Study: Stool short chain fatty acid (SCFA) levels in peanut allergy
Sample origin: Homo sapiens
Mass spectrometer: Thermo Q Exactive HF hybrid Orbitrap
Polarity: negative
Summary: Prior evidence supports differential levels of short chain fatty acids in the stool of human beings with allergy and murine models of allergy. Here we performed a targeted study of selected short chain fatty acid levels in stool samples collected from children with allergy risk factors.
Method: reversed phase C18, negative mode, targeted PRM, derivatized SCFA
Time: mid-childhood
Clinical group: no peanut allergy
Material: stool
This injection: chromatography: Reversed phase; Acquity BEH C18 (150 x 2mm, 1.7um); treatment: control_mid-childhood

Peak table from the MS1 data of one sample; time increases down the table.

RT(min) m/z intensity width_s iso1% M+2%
9.34 409.089 5.4e4 3 20 -
9.34 215.868 3.8e4 12 - -
9.34 327.127 3.2e4 9 - -
9.37 205.839 4.4e4 11 - -
9.37 425.161 3.6e4 4 20 -
9.38 357.174 3.1e5 4 21 2
9.39 394.075 2.6e5 3 15 -
9.39 367.056 1.6e5 3 16 31
9.39 377.084 6.7e4 3 23 -
9.39 399.066 6.2e4 3 15 -
9.40 331.079 8.9e5 3 16 1
9.41 207.836 4.3e4 12 - -
9.42 192.928 1.1e5 15 - -
9.43 371.153 1.7e5 7 18 7
9.43 355.121 4.0e4 5 - -
9.44 363.094 3.7e4 3 21 -
9.45 300.098 4.4e5 3 19 -
9.45 427.100 3.4e4 3 - -
9.45 415.137 3.7e4 3 - -
9.45 368.086 3.3e4 3 25 -
9.47 269.085 6.1e5 5 15 5
9.47 337.072 6.7e4 5 - -
9.47 425.161 4.1e4 4 - -
9.48 357.173 3.2e5 4 21 6
9.48 355.158 1.1e5 6 20 -
9.48 239.055 2.8e5 1 14 -
9.48 303.115 3.1e4 4 - -
9.50 353.115 1.5e5 5 - -
9.50 357.058 1.0e5 4 - -
9.50 341.047 9.0e4 4 - -
9.50 297.128 8.8e4 3 - -
9.50 374.016 6.7e4 4 - -
9.50 338.011 6.1e4 7 - -
9.50 331.019 3.4e4 5 - -
9.51 239.122 8.7e7 4 11 -
9.51 275.099 9.3e6 4 11 33
9.51 302.118 2.3e6 5 12 -
9.51 479.252 1.0e6 3 25 4
9.51 285.128 9.6e5 4 13 -
9.51 240.119 8.6e5 4 10 7
9.51 307.110 4.8e5 4 13 -
9.51 452.032 2.4e5 4 18 -
9.51 198.935 1.8e5 4 - -
9.51 384.045 1.8e5 4 13 -
9.51 337.099 1.7e5 4 17 -
9.51 336.013 1.1e5 6 - -
9.51 276.096 9.7e4 4 - -
9.51 329.154 5.4e4 4 - -
9.51 353.103 4.0e4 4 - -
9.51 343.043 3.6e4 5 - -
9.51 196.116 3.2e4 3 - -
9.51 409.035 3.2e4 5 - -
9.51 170.943 1.4e5 2 - -
9.51 206.972 1.2e5 32 - -
9.51 363.987 6.4e4 4 - -
9.51 369.185 4.7e4 4 - -
9.51 369.080 3.5e4 3 - -
9.51 375.097 3.2e4 4 - -
9.52 337.090 6.4e4 4 - -
9.52 274.093 4.0e4 4 - -
9.52 365.984 3.7e4 4 - -
9.52 299.131 3.2e4 4 - -
9.52 317.951 3.1e4 4 - -
9.53 238.116 3.9e5 4 - -
9.53 476.233 7.5e4 3 - -
9.53 440.888 3.3e4 5 - -
9.53 337.021 3.2e4 4 - -
9.53 236.104 4.0e6 4 11 -
9.53 282.109 3.7e4 4 - -
9.54 272.080 4.0e5 4 12 34
9.54 170.943 1.2e5 2 - -
9.54 237.101 5.0e4 4 - -
9.54 379.119 3.7e4 4 - -
9.54 311.132 2.0e5 8 - -
9.54 184.915 1.1e5 115 - -
9.55 239.054 1.6e5 2 - -
9.55 329.233 4.5e4 3 22 -
9.55 299.099 1.2e5 4 13 -
9.56 198.935 1.4e5 67 - -
9.56 256.072 4.1e4 3 - -
9.57 312.135 7.1e4 4 - -
9.57 266.130 5.4e4 3 14 -
9.58 341.142 7.5e4 11 21 -
9.60 250.926 4.2e4 5 - -
9.60 252.923 3.4e4 4 - -
9.62 241.144 1.0e5 10 - -
9.65 437.275 7.3e4 13 23 -
9.70 265.147 2.5e5 23 13 6
9.73 343.158 1.1e5 5 19 -
9.74 355.111 6.9e4 52 - -
9.75 192.040 5.9e4 3 11 -
9.75 297.152 3.8e6 69 17 5
9.75 191.945 8.8e4 38 - -
9.76 170.943 1.0e5 68 - -
9.78 222.051 4.8e4 3 - -
9.82 433.127 1.1e5 53 - -
9.82 365.140 4.1e5 66 19 -
9.82 171.979 1.8e5 3 7 34
9.82 299.159 4.4e4 30 - -
9.85 327.163 3.9e5 14 - -
